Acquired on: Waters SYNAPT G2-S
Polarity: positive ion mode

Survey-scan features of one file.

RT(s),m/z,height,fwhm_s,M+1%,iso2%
25,686.194,5.6e2,10,-,-
31,751.233,5.5e2,9,-,-
34,180.979,7.7e2,5,-,-
34,532.436,5.5e2,4,-,-
34,663.449,5.5e2,6,45,-
35,833.239,6.1e2,13,-,-
35,759.226,5.2e2,8,-,-
35,127.112,5.0e2,4,-,-
37,233.154,5.9e2,3,-,-
37,159.117,5.4e2,5,-,-
37,353.214,4.8e2,5,-,-
39,285.151,1.5e3,4,-,-
39,362.368,7.2e2,16,-,-
39,307.132,5.9e2,6,-,-
40,833.239,5.5e2,8,-,-
41,686.199,7.0e2,16,-,-
43,751.230,8.4e2,23,-,-
44,217.104,1.5e3,4,-,-
44,182.190,1.2e3,3,-,-
44,226.179,1.1e3,5,-,-
44,169.134,8.6e2,6,-,-
44,209.153,6.2e2,3,-,-
44,142.035,4.8e2,6,-,-
45,124.087,1.1e3,7,-,-
45,188.175,6.0e2,9,-,-
46,256.964,3.0e3,10,11,-
46,338.968,8.3e2,16,-,-
46,136.932,5.9e2,4,-,-
47,240.986,1.0e3,8,-,-
47,111.092,5.2e2,16,-,-
48,338.966,9.8e2,16,-,-
48,262.981,6.8e2,13,-,-
48,170.129,5.3e2,13,-,-
53,832.241,5.8e2,13,-,-
59,751.228,9.7e2,14,-,-
65,514.532,3.6e3,23,44,7
65,486.501,1.8e3,28,37,-
67,458.470,3.2e3,16,42,-
68,171.149,6.4e2,6,-,-
69,751.229,8.5e2,10,60,-
69,208.169,6.8e2,31,-,-
69,550.627,5.9e2,25,-,-
69,799.242,5.3e2,18,67,24
70,326.376,6.3e2,20,20,-
70,388.392,4.8e2,19,-,-
71,124.087,8.0e2,43,-,-
73,360.361,4.3e4,16,24,3
74,332.330,1.4e5,14,19,2
74,240.268,2.7e3,14,16,-
75,268.299,9.1e2,16,-,-
76,304.299,2.4e4,14,22,2
77,212.236,5.1e2,14,-,-
79,284.330,7.8e3,18,21,3
79,143.030,5.7e2,12,-,-
80,760.217,8.7e2,13,39,-
83,362.371,5.8e2,12,-,-
90,760.210,5.6e2,11,-,-
93,759.218,9.5e2,54,-,-
101,751.229,9.5e2,24,-,-
101,610.183,5.0e2,20,-,-
106,833.237,4.8e2,43,83,41
107,686.198,7.7e2,24,-,-
108,684.203,1.1e3,3,-,-
118,758.219,1.0e3,49,-,-
120,760.212,5.6e2,11,71,20
125,685.201,1.0e3,42,-,-
136,487.505,5.8e2,58,-,-
142,758.223,6.5e2,12,-,-
151,751.231,8.5e2,27,51,-
152,514.532,2.0e3,127,-,-
152,268.299,5.8e2,44,-,-
156,710.203,8.0e2,78,-,-
156,833.233,4.8e2,14,-,-
157,208.169,7.1e2,41,-,-
158,759.214,6.4e2,9,-,-
161,486.501,1.1e3,76,-,-
161,758.216,1.1e3,17,-,-
162,459.469,4.8e2,7,-,-
166,834.240,5.1e2,6,-,-
177,169.133,5.4e2,50,-,-
177,217.104,5.3e2,20,-,-
187,710.203,6.9e2,31,-,-
187,104.992,6.3e2,42,-,-
191,129.138,4.8e2,20,-,-
192,143.030,6.8e2,12,-,-
197,256.963,3.7e3,23,-,-
197,338.966,1.0e3,24,-,-
197,240.986,1.0e3,18,-,-
197,262.980,5.9e2,10,-,-
197,420.967,4.9e2,14,-,-
201,156.065,4.9e2,11,-,-
202,230.140,7.9e2,29,-,-
205,157.133,9.7e2,5,-,-
205,124.087,9.3e2,81,16,-
205,139.123,9.2e2,12,-,-
205,198.160,8.6e2,11,-,-
207,760.217,1.2e3,22,52,34
208,759.218,1.3e3,24,-,-
208,686.197,1.1e3,19,48,-
208,226.106,6.1e2,13,-,-
209,297.143,4.0e3,10,20,-
209,182.190,1.2e3,23,-,-
209,832.236,1.2e3,23,81,66
209,780.244,1.1e3,8,45,-
209,710.204,7.4e2,16,50,-
209,194.154,5.6e2,29,20,-
209,612.179,5.1e2,18,43,-
212,758.217,2.0e3,30,-,-
212,835.231,5.4e2,16,57,-
213,684.199,2.0e3,22,-,-
213,610.180,9.7e2,18,60,-
213,143.118,9.3e2,7,-,-
217,125.107,7.6e2,5,-,-
217,184.144,6.1e2,5,-,-
217,248.149,5.1e2,4,-,-
218,685.199,1.2e3,22,-,-
220,129.102,4.0e3,4,-,-
221,111.092,7.1e3,4,6,-
221,170.129,6.2e3,4,-,-
221,252.170,5.5e2,7,-,-
222,144.102,1.1e3,24,-,-
223,118.086,5.7e2,24,-,-
223,799.245,5.3e2,4,63,63
228,684.207,5.5e2,6,-,-
228,306.307,4.8e2,19,-,-
234,279.094,5.9e2,9,-,-
238,751.228,9.5e2,30,-,-
245,240.986,5.4e2,25,23,-
248,752.231,4.9e2,11,-,-
250,306.305,5.4e2,17,-,-
254,338.967,6.3e2,25,-,-
256,104.992,4.9e2,29,-,-
257,160.902,6.8e2,7,-,-
257,294.927,5.8e2,9,-,-
257,375.214,5.5e2,8,-,-
257,129.139,5.1e2,7,-,-
258,176.875,2.3e3,5,-,-
258,136.940,1.0e3,5,-,-
258,392.904,9.7e2,5,-,-
258,376.930,9.5e2,7,-,-
260,360.956,5.3e2,9,-,-
267,256.964,1.8e3,34,7,-
268,240.986,5.6e2,28,-,-
269,240.988,5.1e2,24,-,-
270,124.024,1.1e3,62,-,-
270,262.980,6.4e2,27,-,-
270,515.536,5.5e2,14,-,-
271,751.230,7.6e2,16,63,-
271,338.967,6.3e2,24,-,-
271,111.092,4.8e2,17,-,-
275,104.992,5.4e2,18,-,-
276,140.002,1.2e3,69,-,-
283,832.242,6.2e2,18,-,-
287,159.007,7.2e2,14,-,-
289,759.219,6.7e2,42,-,-
289,171.149,5.6e2,34,-,-
290,297.143,8.7e2,21,-,-
290,760.217,5.8e2,34,57,-
294,104.992,3.2e3,5,-,-
294,344.983,2.5e3,5,12,-
294,186.995,2.0e3,4,-,-
294,262.981,2.0e3,5,-,-
294,128.954,1.8e3,5,-,-
294,268.997,9.6e2,7,-,-
295,144.928,5.7e2,6,-,-
295,129.138,5.4e2,5,-,-
297,515.535,6.1e2,24,-,-
306,832.235,6.7e2,20,-,-
314,751.229,7.1e2,39,-,-
320,171.149,5.1e2,7,-,-
320,834.233,4.8e2,31,-,-
325,685.200,6.4e2,41,-,-
329,306.304,5.2e2,13,-,-
334,833.236,5.3e2,6,-,-
339,758.218,8.9e2,43,-,-
342,760.212,6.1e2,13,-,-
344,194.117,5.4e2,30,21,-
350,758.218,1.1e3,45,-,-
353,306.306,5.8e2,9,-,-
354,751.229,6.1e2,13,-,-
360,834.236,4.8e2,18,49,-
361,833.239,5.2e2,25,-,-
364,832.239,6.9e2,18,-,-
367,684.200,9.3e2,12,-,-
369,760.216,7.0e2,32,-,-
376,685.199,5.2e2,41,-,-
377,833.241,5.5e2,19,-,-
390,759.218,7.8e2,50,-,-
392,751.229,6.0e2,22,-,-
398,124.087,7.2e2,72,-,-
401,138.055,5.4e2,12,-,-
412,486.502,5.5e2,17,-,-
428,685.200,6.5e2,85,-,-
455,306.306,4.7e2,23,-,-
456,458.470,9.4e2,29,33,-
457,751.229,6.3e2,13,38,-
459,156.065,6.9e2,33,-,-
459,111.092,5.1e2,18,-,-
465,686.197,5.1e2,45,-,-
467,834.232,5.0e2,12,53,-
